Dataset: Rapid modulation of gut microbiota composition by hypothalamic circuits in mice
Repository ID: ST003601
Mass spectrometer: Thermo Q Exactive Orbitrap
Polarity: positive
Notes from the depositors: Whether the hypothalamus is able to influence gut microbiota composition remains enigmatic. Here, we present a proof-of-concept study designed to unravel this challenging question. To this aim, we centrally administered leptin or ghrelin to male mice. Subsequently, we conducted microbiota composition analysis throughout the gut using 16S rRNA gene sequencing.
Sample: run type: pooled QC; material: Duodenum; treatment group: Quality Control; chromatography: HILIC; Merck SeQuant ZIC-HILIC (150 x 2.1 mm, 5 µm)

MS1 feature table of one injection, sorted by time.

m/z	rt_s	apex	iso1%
334.1426	124	5.7e5	-
480.3314	124	4.0e5	25
332.1633	124	3.9e5	-
185.1284	124	3.6e5	-
311.0692	124	2.8e5	-
399.2236	124	1.7e5	-
568.4567	124	1.6e5	-
164.0375	124	1.2e5	-
293.1490	124	9.7e4	-
832.6847	124	6.1e4	-
385.1860	124	5.5e4	-
224.1279	124	5.4e4	-
444.2449	128	1.4e6	19
669.4141	128	7.7e5	42
183.1128	128	6.7e5	-
164.0739	128	6.6e5	-
551.2855	128	6.2e5	-
461.2713	128	5.9e5	-
141.0038	128	2.3e5	-
342.2018	128	2.3e5	-
118.0498	128	2.0e5	-
818.6703	128	1.5e5	48
466.3158	128	1.4e5	-
595.3794	128	1.2e5	-
291.1005	131	1.4e6	-
408.2926	131	1.4e6	-
144.9821	131	1.2e6	-
884.5426	131	5.4e5	58
139.1117	131	3.4e5	-
169.0971	131	2.9e5	-
540.4254	131	2.5e5	-
402.1689	131	2.5e5	-
389.1847	131	2.1e5	-
441.2702	131	1.6e5	-
790.6391	131	1.5e5	59
520.3328	131	1.2e5	-
123.0515	131	5.6e4	-
734.5769	134	1.7e6	43
526.3232	134	5.1e5	-
447.2597	134	1.6e5	-
288.1438	134	1.1e5	-
860.5419	134	8.9e4	-
288.1550	134	5.1e4	-
361.1963	137	6.3e5	-
141.1022	137	5.5e5	-
332.1810	137	4.9e5	12
597.3059	137	4.0e5	32
320.1269	137	4.0e5	-
250.0930	137	3.2e5	-
226.1184	137	1.6e5	-
246.0970	137	8.2e4	-
148.0967	137	8.0e4	-
455.2495	137	6.9e4	-
287.1793	137	5.5e4	-
110.0600	137	4.7e4	-
167.0815	137	3.8e4	-
413.2753	141	1.7e6	22
217.1181	141	1.1e6	9
435.1902	141	7.4e5	-
340.2301	141	6.2e5	-
496.3118	141	5.9e5	30
175.1480	141	3.9e5	-
256.1023	141	3.7e5	-
330.2018	141	3.5e5	-
329.1525	141	3.2e5	-
261.1441	141	2.7e5	-
277.0849	141	2.5e5	-
364.1864	141	1.8e5	-
514.3220	141	5.5e4	-
515.2864	141	5.2e4	-
95.0633	141	5.1e4	-
158.0964	141	4.9e4	-
123.0598	141	4.5e4	-
466.1983	141	4.5e4	-
357.2127	144	1.0e6	14
427.2546	144	9.5e5	20
836.5427	144	8.3e5	52
258.1445	144	6.2e5	-
248.1139	144	5.2e5	-
272.1601	144	4.2e5	-
162.0760	144	3.6e5	-
335.1807	144	3.1e5	-
445.2650	144	2.7e5	-
392.1910	144	2.3e5	-
484.2763	144	2.1e5	-
358.1969	144	2.1e5	-
234.0793	144	1.2e5	-
176.0916	144	1.2e5	-
366.1753	144	1.1e5	-
264.1437	144	9.9e4	-
348.1583	144	9.5e4	-
448.2532	144	8.9e4	-
429.2339	144	8.6e4	-
394.1961	144	7.8e4	-
237.1846	144	5.4e4	-
385.2719	144	4.9e4	-
399.2597	147	1.4e6	19
359.1919	147	1.3e6	16
180.0878	147	7.3e5	-
486.2918	147	4.3e5	-
